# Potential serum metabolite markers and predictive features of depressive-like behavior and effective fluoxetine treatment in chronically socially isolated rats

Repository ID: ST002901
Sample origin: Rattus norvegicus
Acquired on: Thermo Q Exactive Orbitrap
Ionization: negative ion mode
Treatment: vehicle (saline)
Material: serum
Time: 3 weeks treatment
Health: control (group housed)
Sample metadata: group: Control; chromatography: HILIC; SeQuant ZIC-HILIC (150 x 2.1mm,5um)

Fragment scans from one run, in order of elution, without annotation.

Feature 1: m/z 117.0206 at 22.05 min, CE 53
Peak m/z, abundance
99.9269, 999
87.0292, 437
73.0296, 593
71.0506, 444
65.0773, 388

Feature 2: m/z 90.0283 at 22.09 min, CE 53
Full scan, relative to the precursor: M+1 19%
Peak m/z, abundance
90.0286, 999
71.2012, 48
66.5606, 49
60.5230, 39
55.8046, 40

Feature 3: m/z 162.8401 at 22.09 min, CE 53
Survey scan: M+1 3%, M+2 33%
Peak m/z, abundance
162.8407, 999
151.1047, 156
121.6821, 160
86.2130, 161
71.2876, 166
67.7895, 140
55.1883, 171

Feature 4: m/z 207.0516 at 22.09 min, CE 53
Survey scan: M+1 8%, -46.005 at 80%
Peak m/z, abundance
128.2204, 942
104.8329, 999
97.9448, 917
62.9735, 866

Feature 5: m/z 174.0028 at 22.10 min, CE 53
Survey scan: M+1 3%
Peak m/z, abundance
147.6655, 67
133.6894, 58
100.2838, 63
84.6944, 60
80.0127, 49
79.7222, 57
79.1801, 52
69.0889, 50
64.7214, 46
62.6301, 49
62.5407, 52
61.9883, 999
60.6701, 44
53.8589, 48

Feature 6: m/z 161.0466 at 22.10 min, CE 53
Peak m/z, abundance
116.9404, 999
64.5622, 876

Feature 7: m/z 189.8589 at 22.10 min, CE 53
Peak m/z, abundance
143.9643, 999
142.8458, 930
120.3058, 864
71.1451, 803
63.9310, 783

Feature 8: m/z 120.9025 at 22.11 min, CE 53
Peak m/z, abundance
118.1725, 953
106.1701, 999
85.0814, 927
81.4427, 908
78.9443, 967
71.7742, 952
55.2070, 823
51.6844, 871

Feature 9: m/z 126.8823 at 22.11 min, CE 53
Peak m/z, abundance
95.9404, 362
82.9466, 999
75.5790, 329
75.5148, 318
62.2187, 289
56.4887, 267

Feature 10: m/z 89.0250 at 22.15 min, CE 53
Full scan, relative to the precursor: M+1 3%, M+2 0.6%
Peak m/z, abundance
89.0251, 999
87.0092, 19
71.0139, 24

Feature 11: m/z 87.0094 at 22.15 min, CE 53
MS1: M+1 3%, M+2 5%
Peak m/z, abundance
87.0094, 999
78.1964, 247
77.6717, 247
63.5739, 230
59.9696, 218
57.6303, 270

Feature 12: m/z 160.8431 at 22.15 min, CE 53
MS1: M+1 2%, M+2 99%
Peak m/z, abundance
160.8431, 999
105.6069, 246
92.2594, 210
74.2360, 242
73.0295, 415
71.0139, 274
70.7131, 264
63.1512, 223
59.8073, 199

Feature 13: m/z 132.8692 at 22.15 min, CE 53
Peak m/z, abundance
132.8692, 999
124.9241, 116
115.4710, 105
84.7174, 103
83.9560, 106
71.3499, 107
55.8363, 112

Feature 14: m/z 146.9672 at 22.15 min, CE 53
Peak m/z, abundance
137.2616, 35
125.7579, 38
89.0250, 40
82.9672, 37
78.3909, 31
74.2210, 33
68.5841, 37
61.9883, 999
55.4311, 28
54.4150, 28
54.3455, 31
52.3767, 30

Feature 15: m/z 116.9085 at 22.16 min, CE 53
Peak m/z, abundance
99.9268, 999
91.9732, 345
73.0296, 316
50.0436, 244

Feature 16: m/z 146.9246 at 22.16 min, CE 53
Peak m/z, abundance
129.1121, 37
89.0251, 63
72.4614, 30
69.4609, 35
61.9883, 999
55.2121, 32
52.4760, 31
52.2642, 34
51.3231, 41

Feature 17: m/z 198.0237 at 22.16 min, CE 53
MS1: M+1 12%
Peak m/z, abundance
129.8608, 989
126.7703, 999
94.0672, 897
93.6473, 952
67.5907, 976
65.1588, 967

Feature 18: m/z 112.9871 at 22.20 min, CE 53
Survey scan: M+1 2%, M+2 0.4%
Peak m/z, abundance
68.9958, 999
61.1203, 99

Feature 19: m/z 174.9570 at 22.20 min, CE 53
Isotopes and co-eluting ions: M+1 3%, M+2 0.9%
Peak m/z, abundance
171.0197, 87
148.0318, 88
146.9622, 752
118.9676, 999
90.9725, 344
61.9882, 105

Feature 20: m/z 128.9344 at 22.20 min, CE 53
Peak m/z, abundance
123.6447, 999
103.6808, 771
97.8430, 991
94.0620, 876
83.1728, 873
71.3202, 804
51.1682, 697

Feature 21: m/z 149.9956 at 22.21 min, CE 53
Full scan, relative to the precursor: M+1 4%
Peak m/z, abundance
117.7724, 999
87.4205, 810
85.3246, 886
72.4883, 930

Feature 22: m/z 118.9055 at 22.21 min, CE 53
Peak m/z, abundance
95.4887, 999
90.1764, 888

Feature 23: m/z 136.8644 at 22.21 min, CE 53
Peak m/z, abundance
136.8640, 509
93.0353, 999
90.5943, 242
77.1615, 196
67.0074, 175
51.5685, 195

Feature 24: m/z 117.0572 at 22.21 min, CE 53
Peak m/z, abundance
111.5457, 711
99.9268, 825
91.9746, 999
83.6478, 672
65.7275, 693
64.8123, 694

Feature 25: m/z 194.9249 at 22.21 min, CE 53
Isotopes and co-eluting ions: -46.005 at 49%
Peak m/z, abundance
167.2727, 827
149.4302, 999
109.0057, 725
98.8017, 789
87.1829, 686
83.1684, 756
79.2627, 817
77.5873, 738
66.2605, 662
62.1117, 641
58.5802, 660
54.1220, 710

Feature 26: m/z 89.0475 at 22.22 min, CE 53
Peak m/z, abundance
87.0094, 571
72.9933, 185
71.0140, 999

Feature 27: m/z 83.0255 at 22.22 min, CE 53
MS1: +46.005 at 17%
Peak m/z, abundance
83.0255, 999
70.3243, 357
51.0263, 341

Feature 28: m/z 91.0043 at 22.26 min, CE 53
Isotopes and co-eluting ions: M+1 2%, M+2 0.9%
Peak m/z, abundance
76.2304, 999
62.0302, 959
51.9744, 797

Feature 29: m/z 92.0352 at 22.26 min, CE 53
Peak m/z, abundance
92.0353, 999
67.3768, 61
66.9817, 71
61.4823, 71
56.5277, 83
52.4527, 62
50.3343, 65

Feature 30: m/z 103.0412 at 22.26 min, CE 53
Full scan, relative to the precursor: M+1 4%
Peak m/z, abundance
103.0412, 963
75.0884, 238
59.0137, 999
57.0344, 519
